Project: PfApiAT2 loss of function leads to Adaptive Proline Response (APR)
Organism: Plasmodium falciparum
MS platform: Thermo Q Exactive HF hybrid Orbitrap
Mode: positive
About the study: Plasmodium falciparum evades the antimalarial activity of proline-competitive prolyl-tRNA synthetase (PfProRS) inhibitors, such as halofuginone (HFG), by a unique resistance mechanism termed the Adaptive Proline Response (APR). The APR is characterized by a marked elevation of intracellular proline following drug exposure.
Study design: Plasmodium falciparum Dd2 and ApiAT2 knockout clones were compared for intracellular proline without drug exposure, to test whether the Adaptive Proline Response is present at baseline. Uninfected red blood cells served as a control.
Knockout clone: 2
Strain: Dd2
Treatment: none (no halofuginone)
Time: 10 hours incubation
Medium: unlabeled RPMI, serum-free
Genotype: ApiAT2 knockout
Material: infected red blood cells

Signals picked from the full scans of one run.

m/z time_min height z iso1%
337.273 4.88 9.4e5 1 20
799.545 4.88 8.8e5 - -
629.490 4.88 6.4e5 1 43
313.273 4.88 5.8e5 1 25
769.499 4.88 5.8e5 1 53
493.292 4.88 4.5e5 1 28
742.537 4.88 4.2e5 1 48
587.503 4.88 4.1e5 1 44
621.487 4.88 3.6e5 1 50
617.549 4.88 3.3e5 1 48
745.500 4.88 3.3e5 1 39
613.517 4.88 3.3e5 1 46
718.536 4.88 3.0e5 - -
653.491 4.88 2.7e5 - -
657.522 4.88 2.7e5 1 32
341.304 4.88 2.6e5 1 38
419.255 4.88 2.5e5 1 35
749.530 4.88 2.5e6 1 52
794.587 4.88 2.4e6 1 35
591.534 4.88 2.2e6 1 40
651.533 4.88 2.0e6 1 56
653.549 4.88 1.9e6 1 44
764.542 4.88 1.8e6 1 45
549.488 4.88 1.8e6 1 38
773.530 4.88 1.8e6 1 50
589.518 4.88 1.7e6 1 40
797.530 4.88 1.6e6 1 48
788.542 4.88 1.6e6 1 39
563.502 4.88 1.4e6 1 38
629.548 4.88 1.4e6 1 46
747.516 4.88 1.2e6 1 33
795.514 4.88 7.4e5 1 36
786.526 4.88 5.8e5 1 30
762.526 4.88 5.3e5 - -
282.278 4.88 4.4e5 1 24
361.273 4.88 2.7e5 - -
547.472 4.88 2.4e5 1 41
771.514 4.89 1.3e6 1 49
649.517 4.89 3.5e5 1 51
615.533 4.89 3.3e5 1 36
714.505 4.89 3.0e5 1 40
780.572 4.89 2.9e5 1 39
793.498 4.89 2.8e5 - -
571.471 4.89 2.6e5 - -
138.043 4.91 8.9e5 1 9
690.504 4.92 3.7e5 1 42
143.154 4.92 2.3e5 - -
124.087 4.92 1.4e6 - -
239.148 4.92 1.1e6 - -
79.021 4.92 3.6e5 - -
98.512 4.92 3.5e5 - -
692.520 4.92 3.5e5 1 49
796.541 4.92 2.5e5 - -
184.073 4.92 2.5e5 - -
102.128 4.93 1.6e6 1 9
130.159 4.93 9.5e5 1 7
171.007 4.93 2.8e5 - -
214.100 4.93 2.7e5 - -
146.081 4.93 2.6e5 - -
273.084 4.93 2.5e5 - -
182.103 4.94 1.3e6 1 9
669.179 4.94 1.8e6 1 42
159.027 4.94 7.9e5 - -
652.150 4.94 6.4e5 1 32
712.203 4.94 4.2e5 - -
119.035 4.94 2.5e5 - -
792.218 4.95 4.7e5 - -
695.213 4.95 2.8e5 - -
141.958 4.96 5.5e5 - -
182.985 4.96 5.2e5 - -
172.956 4.96 3.3e5 - -
159.969 4.96 2.5e5 - -
108.081 4.96 1.3e6 - -
164.091 4.96 2.4e5 - -
614.180 4.97 2.2e6 1 37
752.213 4.97 1.2e6 1 50
214.079 4.98 3.8e5 - -
134.045 4.98 1.3e6 - -
597.487 4.98 4.5e5 1 47
630.552 4.98 2.7e5 1 30
150.055 4.99 1.4e6 - -
619.184 4.99 4.4e5 - -
144.982 4.99 3.6e5 - -
108.081 5.00 1.1e6 - -
605.550 5.01 2.6e6 1 40
601.518 5.01 2.1e6 1 45
591.534 5.01 2.7e5 - -
721.229 5.02 3.9e5 - -
269.087 5.02 2.9e5 1 11
575.503 5.03 1.8e6 1 41
573.487 5.03 4.3e5 1 35
108.081 5.05 1.4e6 - -
134.045 5.06 1.1e6 - -
711.200 5.06 9.3e5 - -
466.175 5.06 3.1e5 1 17
674.133 5.06 5.7e5 1 39
713.198 5.06 3.9e5 - -
549.488 5.06 3.8e5 1 32
449.148 5.06 3.4e5 1 17
684.162 5.06 2.9e5 1 43
666.131 5.06 2.4e5 1 45
163.133 5.07 1.4e6 - -
124.087 5.07 1.3e6 - -
118.065 5.07 8.9e5 - -
108.081 5.08 1.4e6 - -
134.045 5.08 9.3e5 - -
102.128 5.08 8.3e5 - -
214.080 5.08 4.0e5 - -
125.071 5.12 2.4e5 - -
651.144 5.13 1.0e6 - -
653.141 5.13 3.4e5 - -
483.376 5.13 3.4e5 2 65
108.081 5.14 1.4e6 - -
124.087 5.16 1.2e6 - -
137.045 5.17 2.3e6 - -
268.103 5.17 1.0e6 - -
134.045 5.17 7.0e5 - -
130.159 5.17 5.4e5 - -
146.081 5.17 3.1e5 - -
586.299 5.18 2.6e5 - -
100.076 5.19 3.0e5 - -
163.133 5.20 1.5e6 - -
107.070 5.20 3.0e5 - -
124.087 5.20 1.2e6 - -
165.113 5.20 9.6e5 - -
125.071 5.20 3.3e5 - -
114.092 5.20 3.3e5 - -
263.073 5.20 3.1e5 - -
231.143 5.21 2.6e5 - -
223.988 5.22 3.4e5 - -
182.985 5.22 7.8e5 - -
141.958 5.22 4.1e5 - -
214.100 5.22 2.8e5 - -
108.081 5.24 1.5e6 - -
300.201 5.24 1.1e6 1 12
283.174 5.24 1.1e6 1 14
230.140 5.24 1.9e6 - -
305.156 5.26 5.4e5 1 15
451.313 5.26 2.8e5 1 20
165.113 5.27 1.1e6 - -
505.389 5.29 5.0e5 1 23
165.113 5.30 1.2e6 - -
172.956 5.30 2.5e5 - -
159.969 5.30 2.5e5 - -
505.891 5.31 3.1e5 - -
100.076 5.32 2.6e5 - -
369.084 5.33 3.0e5 - -
124.087 5.33 1.2e6 - -
163.133 5.36 1.4e6 - -
214.100 5.36 2.4e5 - -
477.297 5.37 1.8e6 1 29
341.304 5.37 2.1e6 1 22
152.056 5.37 1.2e6 - -
535.300 5.37 9.0e5 1 25
343.146 5.38 3.1e5 1 14
493.292 5.38 1.4e6 1 26
339.289 5.38 7.7e5 1 25
533.285 5.38 3.2e5 1 30
475.281 5.39 7.4e5 1 30
214.086 5.39 6.7e5 - -
98.512 5.39 3.4e5 - -
511.303 5.39 1.2e6 1 26
550.628 5.40 3.3e5 1 46
481.292 5.40 2.3e5 1 27
306.080 5.40 4.2e5 - -
284.098 5.42 1.1e6 1 11
507.269 5.42 2.5e5 1 32
467.276 5.42 1.7e6 1 24
313.273 5.42 9.6e5 1 23
449.265 5.42 9.0e5 1 28
141.958 5.42 5.5e5 - -
172.956 5.42 2.9e5 - -
159.969 5.42 2.9e5 - -
137.045 5.43 7.3e5 - -
104.107 5.43 3.1e5 - -
98.512 5.43 3.1e5 - -
485.287 5.43 1.3e6 1 23
152.056 5.43 2.5e6 - -
774.541 5.44 2.2e6 1 57
182.985 5.44 7.2e5 - -
772.524 5.44 2.6e5 1 53
214.100 5.44 2.4e5 - -
527.402 5.44 4.0e5 2 61
83.392 5.44 2.8e5 - -
83.616 5.46 8.0e5 - -
83.392 5.46 3.8e5 - -
83.728 5.46 3.4e5 - -
484.282 5.47 2.6e5 - -
788.520 5.47 4.9e5 1 55
83.615 5.47 2.6e5 - -
738.541 5.48 4.9e5 1 49
790.536 5.49 1.5e6 1 48
141.958 5.49 4.7e5 - -
80.502 5.49 3.8e5 - -
137.045 5.49 3.1e5 - -
766.571 5.49 2.7e5 1 45
85.169 5.49 2.7e5 - -
131.930 5.49 2.3e5 - -
182.985 5.49 5.7e5 - -
98.512 5.49 4.0e5 - -
